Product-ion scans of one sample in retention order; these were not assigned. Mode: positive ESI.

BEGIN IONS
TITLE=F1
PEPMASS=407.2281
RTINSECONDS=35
213.1242 100
310.1748 46
126.0560 20
98.0594 18
195.1096 16
407.2295 13
167.1165 12
242.0983 12
311.1775 12
70.0652 11
225.1598 7
220.1232 7
120.0840 6
116.0724 6
214.1298 4
END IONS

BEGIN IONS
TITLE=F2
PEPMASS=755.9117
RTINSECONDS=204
367.1985 100
464.2490 90
755.9095 84
572.8163 68
350.2009 54
524.2891 49
573.3187 49
561.3019 48
270.1449 36
475.7652 35
524.7917 30
398.7269 30
476.2640 29
621.8405 27
621.3429 26
368.2023 22
465.2529 22
505.2870 20
399.2280 19
562.3066 19
301.6736 18
349.1870 18
573.8256 17
525.2924 15
447.2500 13
195.1112 13
126.0514 13
350.7011 13
254.1609 13
698.8781 12
698.3821 11
446.2439 10
399.7285 10
669.8753 10
70.0669 10
699.3898 10
END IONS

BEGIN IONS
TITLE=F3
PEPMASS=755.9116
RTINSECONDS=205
367.1990 100
464.2498 70
755.9109 58
475.7628 38
572.8159 32
350.2012 32
524.2926 30
561.3051 30
398.7273 29
573.3194 28
270.1451 25
524.7917 25
465.2573 22
476.2623 22
368.2029 21
195.1126 18
399.2293 17
301.6723 17
562.3036 16
621.3456 15
573.8264 15
349.1876 13
254.1594 13
350.6964 13
621.8428 12
505.2886 11
252.1307 10
167.1167 9
447.2535 8
70.0650 8
476.7655 8
446.2410 8
622.3450 7
699.3936 7
698.8734 7
602.3488 7
END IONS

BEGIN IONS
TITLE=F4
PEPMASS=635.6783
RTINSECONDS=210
367.1984 100
270.1457 66
141.1021 50
464.2513 50
349.1875 49
252.1339 44
169.0964 41
414.2269 37
449.7484 31
173.0925 30
462.7573 29
546.7979 28
70.0643 27
498.2722 26
547.3047 26
195.1135 26
561.3031 23
368.2010 23
446.2408 23
588.3201 22
155.0806 20
498.7759 19
167.1170 18
126.0539 17
450.2490 17
550.3080 16
465.2560 15
511.7869 15
350.1946 15
595.8266 14
372.7098 14
595.3286 14
116.0697 12
414.7306 12
511.2874 11
588.8255 10
END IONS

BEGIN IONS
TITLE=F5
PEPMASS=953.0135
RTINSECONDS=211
953.0131 100
464.2513 40
367.1986 32
561.3020 32
550.3095 18
769.4184 15
720.8925 12
769.9191 12
817.9487 11
465.2539 10
562.3072 9
818.4440 7
672.8621 7
672.3654 7
721.3924 6
141.1024 6
368.2012 6
770.4219 5
551.3121 5
894.9832 5
721.8929 5
898.4932 4
595.3290 4
195.1105 4
126.0543 4
349.1878 3
895.4934 3
270.1451 3
546.7997 3
169.0958 3
323.1711 3
446.2400 3
595.8283 3
818.9476 3
895.9715 3
636.8435 3
END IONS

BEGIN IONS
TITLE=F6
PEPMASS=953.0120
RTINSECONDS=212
953.0145 100
464.2505 42
367.1988 41
561.3053 31
550.3108 22
769.4152 15
769.9224 13
720.8914 11
465.2548 10
562.3079 10
818.4427 10
270.1450 8
721.3904 7
546.8030 7
672.3707 7
349.1884 6
817.9433 6
672.8656 6
368.2014 6
341.1836 5
721.8946 5
551.3090 5
595.8289 5
498.2727 5
894.9788 5
818.9373 4
446.2389 4
898.4932 4
770.4236 4
195.1146 4
511.2831 4
169.0962 3
595.3340 3
563.3060 3
910.4925 3
141.1010 3
END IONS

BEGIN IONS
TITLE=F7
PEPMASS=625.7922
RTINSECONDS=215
623.0320 100
622.0295 58
616.7891 17
624.0330 17
617.2883 15
540.0054 10
541.0110 9
535.7624 9
477.9900 6
617.7863 5
536.2617 5
393.9698 4
558.0181 3
559.0231 3
475.9926 3
455.9845 3
331.9544 2
415.9724 2
478.9879 2
287.0543 2
413.9732 2
END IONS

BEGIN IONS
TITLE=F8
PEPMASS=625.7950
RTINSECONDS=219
623.0320 100
622.0293 59
624.0334 18
535.7602 13
541.0112 9
540.0056 9
536.2620 7
477.9918 6
457.2056 5
475.9950 4
478.9937 4
457.7087 4
393.9685 3
455.9848 3
413.9762 3
558.0164 3
625.7950 3
331.9545 3
616.7827 3
559.0133 3
415.9722 2
476.9992 2
536.7659 2
592.3912 2
END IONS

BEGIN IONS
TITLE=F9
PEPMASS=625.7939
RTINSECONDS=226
623.0312 100
622.0300 65
616.7876 27
535.7616 25
617.2897 23
624.0338 19
536.2631 14
540.0054 10
541.0074 9
617.7884 8
592.3855 8
477.9915 5
145.0484 5
625.7914 5
558.0163 4
593.3861 4
536.7642 4
475.9940 4
457.2086 4
457.7081 3
331.9554 3
393.9705 3
455.9864 3
85.0296 3
97.0290 3
559.0205 3
537.2667 2
127.0377 2
610.3979 2
413.9767 2
415.9745 2
618.2853 2
478.9954 2
535.2548 2
END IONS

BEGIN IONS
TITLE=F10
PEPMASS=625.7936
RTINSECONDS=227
623.0324 100
622.0284 65
624.0345 20
540.0049 12
616.7894 9
541.0061 9
535.7610 9
617.2875 5
477.9906 5
558.0147 4
393.9698 4
536.2587 4
455.9864 3
559.0211 3
592.3869 3
476.9917 3
475.9937 2
247.9313 2
457.2066 2
END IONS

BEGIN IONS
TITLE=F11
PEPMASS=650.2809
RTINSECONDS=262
333.0627 100
337.1077 43
650.2802 30
334.0668 21
338.1036 16
335.0650 16
337.0746 10
129.1033 9
120.0820 8
311.0831 7
585.1266 7
336.0609 7
381.0730 6
385.0510 6
415.3309 6
532.0056 6
560.7469 5
342.1335 5
271.2097 5
184.0723 5
END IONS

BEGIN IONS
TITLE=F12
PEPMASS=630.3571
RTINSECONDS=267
630.3586 100
314.1382 58
177.0535 51
573.8151 17
315.1416 17
184.0709 9
568.2834 9
129.0988 8
320.1826 7
574.8182 6
551.3076 6
121.0642 6
178.0563 5
70.0662 5
564.8113 5
311.1772 5
173.1309 5
334.1831 5
201.1247 5
551.8254 5
543.2849 5
183.1464 5
574.3158 4
627.3317 4
END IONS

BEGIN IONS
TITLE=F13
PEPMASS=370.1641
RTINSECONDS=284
370.1634 100
352.1520 23
353.1530 10
368.1516 9
END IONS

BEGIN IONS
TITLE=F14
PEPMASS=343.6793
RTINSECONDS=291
165.0542 100
150.0311 21
184.0737 16
149.0234 11
137.0459 10
135.0442 5
215.0698 4
124.9984 4
166.0577 4
201.0550 3
END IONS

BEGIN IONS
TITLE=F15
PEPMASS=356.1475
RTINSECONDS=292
356.1475 100
191.0938 10
162.0891 10
161.0815 6
106.0015 6
106.0623 5
114.0371 4
160.0435 4
337.1986 4
184.0739 4
193.0838 3
END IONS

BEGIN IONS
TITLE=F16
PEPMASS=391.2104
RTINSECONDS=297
391.2099 100
114.0667 15
263.0871 11
184.0717 6
137.0473 5
END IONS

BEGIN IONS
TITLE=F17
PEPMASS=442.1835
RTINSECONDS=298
352.1541 100
184.0724 33
151.0734 21
353.1590 17
182.0896 13
350.1389 12
442.1830 10
132.0762 9
181.0838 9
152.0825 8
137.0434 8
206.1540 7
130.0694 6
428.1803 6
END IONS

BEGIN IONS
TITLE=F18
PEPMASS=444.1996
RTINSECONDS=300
354.1673 100
355.1719 25
352.1507 18
444.1990 15
137.0422 9
184.0746 8
193.0842 6
353.1533 6
132.0676 4
END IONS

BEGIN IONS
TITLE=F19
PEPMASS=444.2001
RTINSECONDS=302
354.1675 100
355.1721 35
184.0712 17
137.0439 16
193.0818 6
93.0747 5
240.0971 5
END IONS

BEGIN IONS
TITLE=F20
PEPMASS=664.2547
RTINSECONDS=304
193.0860 100
622.0291 39
308.0924 19
179.0480 15
370.1630 8
194.0898 8
623.0316 7
233.0581 7
165.0917 7
184.0735 6
162.0231 6
163.0202 4
133.0661 3
245.0598 2
193.0335 2
341.1279 2
130.0471 2
105.0692 2
END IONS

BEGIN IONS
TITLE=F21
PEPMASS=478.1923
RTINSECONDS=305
193.0859 100
184.0738 26
165.0898 20
194.0859 14
163.0728 9
163.0242 8
133.0685 8
137.0458 6
124.0507 6
150.0692 5
129.1035 5
185.0803 5
284.0963 4
END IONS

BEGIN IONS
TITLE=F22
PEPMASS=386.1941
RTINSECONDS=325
386.1929 100
354.1671 17
184.0750 6
119.0866 6
159.1142 6
135.1118 5
277.2159 5
384.1775 4
END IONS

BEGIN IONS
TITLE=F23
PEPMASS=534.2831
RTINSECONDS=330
184.0730 100
274.1420 39
260.1274 33
124.9972 7
275.1470 6
185.0814 5
375.2513 5
175.0381 5
110.0686 4
86.0952 4
391.2493 4
531.4128 4
157.1015 3
376.2535 3
END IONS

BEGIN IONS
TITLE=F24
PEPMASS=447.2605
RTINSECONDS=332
137.0448 100
360.2162 53
184.0709 14
86.0961 12
135.0430 12
257.1142 9
293.2102 8
138.0490 8
429.2494 8
361.2200 8
193.1233 7
275.2044 5
173.0580 5
447.2592 4
155.1098 4
211.1334 4
201.0926 3
121.1039 3
151.1110 3
194.1150 3
125.0981 3
147.1236 3
END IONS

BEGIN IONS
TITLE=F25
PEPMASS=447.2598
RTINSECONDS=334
137.0452 100
429.2510 18
447.2594 10
184.0743 9
138.0469 8
293.2120 8
139.1110 7
430.2529 6
135.0434 4
360.2163 4
193.1241 4
151.1096 3
91.0537 3
81.0703 3
275.1969 2
140.1160 2
105.0696 2
119.0863 2
END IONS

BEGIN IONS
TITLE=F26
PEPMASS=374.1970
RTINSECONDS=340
151.0387 100
179.0702 92
123.0436 19
180.0730 10
152.0426 7
149.0213 5
93.0325 5
112.0741 4
215.0719 4
135.0427 3
111.0446 3
86.0969 3
243.0658 2
175.0383 2
332.1872 2
187.0752 2
END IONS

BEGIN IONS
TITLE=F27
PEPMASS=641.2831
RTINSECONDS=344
370.1632 100
367.2457 34
371.1634 17
184.0726 15
368.2503 14
294.1096 5
291.1212 4
372.1738 4
398.1924 3
638.3651 3
401.2256 3
END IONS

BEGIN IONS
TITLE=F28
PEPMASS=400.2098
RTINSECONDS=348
400.2093 100
354.1685 24
355.1745 3
184.0722 2
398.1943 2
137.0488 1
354.0823 1
225.1276 1
END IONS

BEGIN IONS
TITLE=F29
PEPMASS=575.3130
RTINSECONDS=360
286.1442 100
287.1461 47
184.0744 24
288.1543 19
201.0545 18
202.0598 7
291.1201 4
135.0453 3
289.1464 3
104.1067 2
END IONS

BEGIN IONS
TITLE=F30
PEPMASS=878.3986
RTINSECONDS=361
308.1260 100
309.1292 18
326.1363 16
456.6907 6
593.2621 4
457.1925 4
590.2535 3
327.1395 3
590.7549 3
310.1311 2
END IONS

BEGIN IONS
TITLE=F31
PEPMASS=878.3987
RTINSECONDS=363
308.1261 100
309.1292 19
326.1365 14
456.6905 4
593.2626 3
327.1396 3
457.1922 3
END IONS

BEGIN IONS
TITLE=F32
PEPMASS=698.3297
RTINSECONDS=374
397.1625 100
324.1577 27
398.1668 26
216.0759 22
184.0734 14
396.1782 8
217.0813 6
325.1599 6
395.1437 5
280.2621 4
399.1615 4
358.2068 2
356.1920 2
END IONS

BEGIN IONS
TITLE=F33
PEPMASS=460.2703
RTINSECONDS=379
184.0733 100
119.0840 56
135.0799 28
426.3219 23
396.3091 12
414.3001 12
124.9987 11
444.3341 11
408.3175 8
193.0857 8
156.0752 7
264.2694 7
110.0681 7
120.0892 7
276.2610 6
282.2820 5
137.0461 5
185.0754 5
427.3287 5
306.2805 5
370.2130 5
351.1930 5
445.3336 5
END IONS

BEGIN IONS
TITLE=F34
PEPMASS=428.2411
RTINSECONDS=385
428.2416 100
382.1993 16
184.0728 11
383.2022 4
124.9959 1
135.0443 1
341.1317 1
190.9514 1
104.1069 1
156.0799 1
110.0701 1
166.0611 1
137.0454 1
END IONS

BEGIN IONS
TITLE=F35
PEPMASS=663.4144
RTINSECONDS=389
369.1952 100
184.0735 39
247.0848 28
387.2070 26
351.1866 23
370.2001 22
663.4152 20
287.1160 18
269.1053 13
273.1011 8
285.1002 8
229.0729 8
231.0899 8
352.1347 7
261.1002 6
335.2210 5
336.1569 5
314.1733 4
347.2189 4
303.1111 4
388.2110 4
243.0907 4
361.2803 4
352.1893 3
371.2029 3
185.0765 3
248.0898 3
104.1046 2
211.0659 2
251.0951 2
255.0924 2
355.1891 2
END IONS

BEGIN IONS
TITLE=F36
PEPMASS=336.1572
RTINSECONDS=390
336.1561 100
184.0729 6
222.0905 3
175.0956 3
294.2443 3
156.0900 2
150.1016 2
END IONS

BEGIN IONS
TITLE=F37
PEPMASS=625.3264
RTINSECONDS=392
312.1598 100
227.0702 50
313.1629 20
622.0294 20
112.0754 11
228.0733 8
199.0756 6
169.0644 5
623.0319 5
197.0598 3
314.1671 3
540.0067 2
END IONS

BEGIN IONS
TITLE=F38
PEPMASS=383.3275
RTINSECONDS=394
365.3169 100
383.3295 54
335.3075 48
305.2966 31
381.1303 27
366.3203 26
347.3077 23
184.0722 18
336.3117 13
306.3027 7
291.2759 6
319.3170 6
124.9983 6
367.3261 4
321.2896 4
137.0435 4
348.3105 3
227.0711 3
110.0726 3
185.0750 3
335.2565 3
156.0787 3
END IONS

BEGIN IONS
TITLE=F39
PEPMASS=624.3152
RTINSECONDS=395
312.1599 100
227.0703 60
622.0289 55
313.1632 20
112.0752 13
228.0738 8
199.0754 7
169.0643 6
540.0070 5
197.0598 4
314.1659 3
164.1074 2
477.9904 2
161.0598 2
END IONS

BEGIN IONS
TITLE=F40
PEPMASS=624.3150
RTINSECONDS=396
312.1597 100
622.0286 60
227.0703 57
112.0752 23
313.1627 19
228.0742 8
169.0646 8
199.0753 7
540.0065 6
164.1068 5
197.0596 4
477.9896 2
314.1650 2
161.0595 2
558.0182 2
END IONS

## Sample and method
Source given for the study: food metagenome
MS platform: maXis
Method: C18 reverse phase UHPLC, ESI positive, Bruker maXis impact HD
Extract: ethanol-water (19:1)
Material: Egg_omelet_or_scrambled_egg_with_meat_made_without_fat
Setting: solid material, frozen
Project: GFOP - Food - Beverage - Data set 1
Keywords: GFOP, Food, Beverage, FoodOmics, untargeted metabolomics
